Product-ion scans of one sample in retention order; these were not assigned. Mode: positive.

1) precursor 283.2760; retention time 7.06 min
major:
93.069,95.085,107.085,121.101,135.117,149.133
moderate:
91.053,97.064,97.101,109.101,111.080,125.096,139.111,177.165
minor:
79.053,81.070,83.085,94.073,98.105,101.059,105.069,108.089,110.107,111.116,122.104,123.117,136.120,150.136,153.127,163.149,167.142,181.160,191.181,195.175,205.196,247.243

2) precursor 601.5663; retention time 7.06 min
major:
247.243,265.253,283.264
moderate:
135.117,149.133,153.128,163.148,167.143,177.164,181.159,266.257
minor:
95.085,97.100,107.085,109.101,111.080,111.116,121.101,123.117,125.096,129.091,139.112,143.107,157.123,171.139,185.154,191.180,195.175,199.170,205.196,209.191,213.186,223.206,227.201,248.246,284.268

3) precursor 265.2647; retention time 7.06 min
major:
93.070,95.086,107.085,121.101,135.116
moderate:
83.050,91.055,97.101,105.070,109.102,111.079,122.105,149.133,163.148,177.166,247.245
minor:
79.052,81.067,94.074,95.064,97.064,99.080,111.116,112.086,116.977,119.089,123.117,125.096,136.123,137.133,139.108,150.133,165.164,191.180,192.183,209.192

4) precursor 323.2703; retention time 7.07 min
major:
95.085,107.084,121.100,135.116,149.133,247.241
moderate:
91.053,93.069,97.064,97.101,109.099,111.080,111.116,119.086,139.110,153.126,163.145,177.166,181.159,191.178,205.200,265.253
minor:
105.066,118.073,122.105,125.092,129.090,131.088,133.100,145.101,147.117,161.135,195.175,209.182,266.251,293.209

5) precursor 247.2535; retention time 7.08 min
major:
93.069,107.085,121.101,135.116
moderate:
91.054,95.084,105.069,108.089,149.133,163.148,177.162
minor:
77.038,79.052,81.048,92.058,97.103,109.099,116.988,119.084,120.087,122.106,123.114,133.100,136.125,137.124,147.116,150.138,151.152,161.132,178.165,179.178,191.177,192.183,205.199

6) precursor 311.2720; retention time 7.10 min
major:
95.085,109.100
moderate:
81.070,93.069,107.085,121.100,135.116
minor:
77.037,79.054,83.080,91.054,96.088,97.063,103.053,105.072,109.064,110.101,122.104,123.116,149.134,150.134

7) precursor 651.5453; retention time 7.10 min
major:
351.251
moderate:
352.255
minor:
323.256,324.261,353.258

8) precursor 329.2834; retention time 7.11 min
major:
95.085,109.102
moderate:
81.069,93.069,107.085,121.101,135.117
minor:
79.052,82.071,91.054,94.070,96.089,97.100,108.088,110.104,119.087,123.117,137.131,149.132,163.148,233.224,240.270,251.236,252.244

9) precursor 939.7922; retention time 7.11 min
major:
639.488
moderate:
357.232,375.243,640.492
minor:
339.222,358.235,376.246,641.494

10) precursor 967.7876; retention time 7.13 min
major:
667.482
moderate:
357.232,375.244,639.488,668.486
minor:
339.223,358.237,376.244,380.250,640.489,641.490,669.490

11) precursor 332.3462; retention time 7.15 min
major:
240.269
moderate:
91.053,241.272
minor:
81.071,92.058,109.101,117.070,119.087,133.106,147.116,212.241,257.235

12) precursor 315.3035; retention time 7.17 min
major:
95.084,109.100,121.100
moderate:
81.070,93.070,107.085,135.117
minor:
79.057,82.070,83.084,91.055,96.083,97.100,105.068,108.089,111.078,111.119,122.104,123.120,125.093,136.121,149.135,159.119,161.130,185.137,205.193,207.054,261.260,279.269

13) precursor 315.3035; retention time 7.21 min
major:
95.085,109.101
moderate:
81.070,93.069,107.084,121.101,135.117,149.132
minor:
77.040,79.053,82.071,91.054,92.055,94.072,96.089,97.063,97.089,97.103,108.088,110.104,111.078,111.117,122.105,123.117,136.120,137.133,163.154,177.160,261.255,262.264,280.264

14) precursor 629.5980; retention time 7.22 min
major:
109.101,121.100,135.117,261.260,297.280
moderate:
95.084,107.086,123.117,149.133,262.263,279.268
minor:
81.070,93.070,96.088,97.066,97.101,110.105,111.080,111.117,122.104,136.120,137.132,151.146,163.149,165.164,177.165,179.181,191.181,193.198,197.189,205.195,207.214,219.211,221.227,280.275,298.284

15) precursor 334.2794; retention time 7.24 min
major:
240.269
moderate:
91.054,241.273,332.330
minor:
92.057,93.071,95.085,98.962,98.976,103.057,108.089,109.101,116.985,117.074,119.083,120.093,135.119,149.128,217.073,249.189,251.135,267.156,268.165,283.164,293.179,295.194,296.202,297.205,299.186,313.196,317.218

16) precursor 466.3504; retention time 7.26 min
major:
294.316
moderate:
165.090,295.321,312.326
minor:
84.079,95.088,119.088,137.100,147.090,147.125,149.098,150.105,155.014,166.098,173.136,175.132,177.164,189.158,199.142,203.180,215.178,226.085,293.179,295.197,296.331,305.251,313.250,313.327,392.296,393.297,409.347,427.363,446.344,448.325,463.298,464.302

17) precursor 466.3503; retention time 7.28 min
major:
294.316
moderate:
295.320,312.327
minor:
98.984,155.010,165.090,296.325,313.329,392.296,448.319

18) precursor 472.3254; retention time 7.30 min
major:
196.061
moderate:
178.051
minor:
109.100,121.101,133.102,134.061,147.117,149.129,153.043,160.040,179.055,189.160,197.066,198.066,220.064,238.075,316.307,354.244,372.255,454.294

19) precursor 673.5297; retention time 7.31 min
major:
321.240,375.251
moderate:
359.255,373.234,376.253
minor:
131.158,152.138,191.123,287.087,299.173,322.239,355.212,357.229,360.258,363.289,374.217,377.257,378.206,415.232,509.287,622.022,671.468

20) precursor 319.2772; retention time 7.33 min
major:
113.060
moderate:
95.048,105.069,165.092
minor:
81.068,91.053,93.071,94.075,95.085,96.053,103.055,107.086,109.064,114.061,117.070,119.085,121.064,121.101,129.072,131.086,133.099,137.095,139.075,143.086,145.102,147.119,153.091,159.118,161.133,171.116,173.135,175.150,183.119,185.133,199.148,223.170

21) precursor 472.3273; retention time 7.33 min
major:
196.061
moderate:
178.051
minor:
132.044,134.060,153.042,160.040,179.054,197.064,220.061,238.072,354.244,372.255,454.296

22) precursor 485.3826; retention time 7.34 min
major:
321.279
moderate:
322.282
minor:
98.976,116.992,144.080,145.083,157.145,186.069,187.074,188.071,203.113,205.098,227.114,235.112,261.145,362.043,439.336,483.360

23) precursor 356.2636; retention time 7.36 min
major:
98.976,333.210
moderate:
116.989,134.999,188.118
minor:
81.071,95.077,97.066,99.978,105.069,107.083,109.100,117.067,121.100,123.118,133.099,135.117,137.096,139.077,142.093,147.115,149.139,153.006,153.093,170.100,176.114,177.005,177.978,189.160,191.183,197.120,201.095,207.044,299.169,331.203,334.218

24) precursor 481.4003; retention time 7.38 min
major:
144.081
moderate:
203.118
minor:
117.070,132.080,145.085,156.081,165.091,174.091,185.108,186.093,321.275,350.309

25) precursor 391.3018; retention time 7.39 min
major:
137.060,177.092
moderate:
165.092,191.107
minor:
109.064,137.095,138.063,149.094,151.077,163.076,164.081,166.093,178.096,192.110,205.122,373.280

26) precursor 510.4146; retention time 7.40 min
major:
104.106,184.074
minor:
86.096,98.984,105.110,125.000,155.011,181.026,185.077,508.386

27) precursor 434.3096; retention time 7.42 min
major:
136.039
moderate:
141.128,154.050
minor:
95.084,97.101,107.085,108.044,109.100,123.116,133.101,137.043,147.116,155.054,161.134,166.050,169.157,199.109,245.227,253.254,263.237,276.159,299.257,398.274,416.280,417.288

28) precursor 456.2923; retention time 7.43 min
major:
438.263
moderate:
439.267
minor:
93.070,135.120,153.019,165.093,179.065,209.083,428.258,440.269,446.269

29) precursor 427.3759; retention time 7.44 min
major:
165.091
minor:
109.101,137.096,163.078,166.095,205.123

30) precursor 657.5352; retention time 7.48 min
major:
321.242
moderate:
322.245,359.256
minor:
323.249,355.218,360.261,373.227

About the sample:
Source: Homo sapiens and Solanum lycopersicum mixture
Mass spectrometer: maXis
Study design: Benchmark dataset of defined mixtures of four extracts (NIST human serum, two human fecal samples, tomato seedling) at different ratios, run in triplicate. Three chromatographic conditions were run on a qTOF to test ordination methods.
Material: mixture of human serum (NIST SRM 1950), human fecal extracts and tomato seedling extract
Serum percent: 0
Extract: 70/30 methanol/water, SPE Oasis HLB
Data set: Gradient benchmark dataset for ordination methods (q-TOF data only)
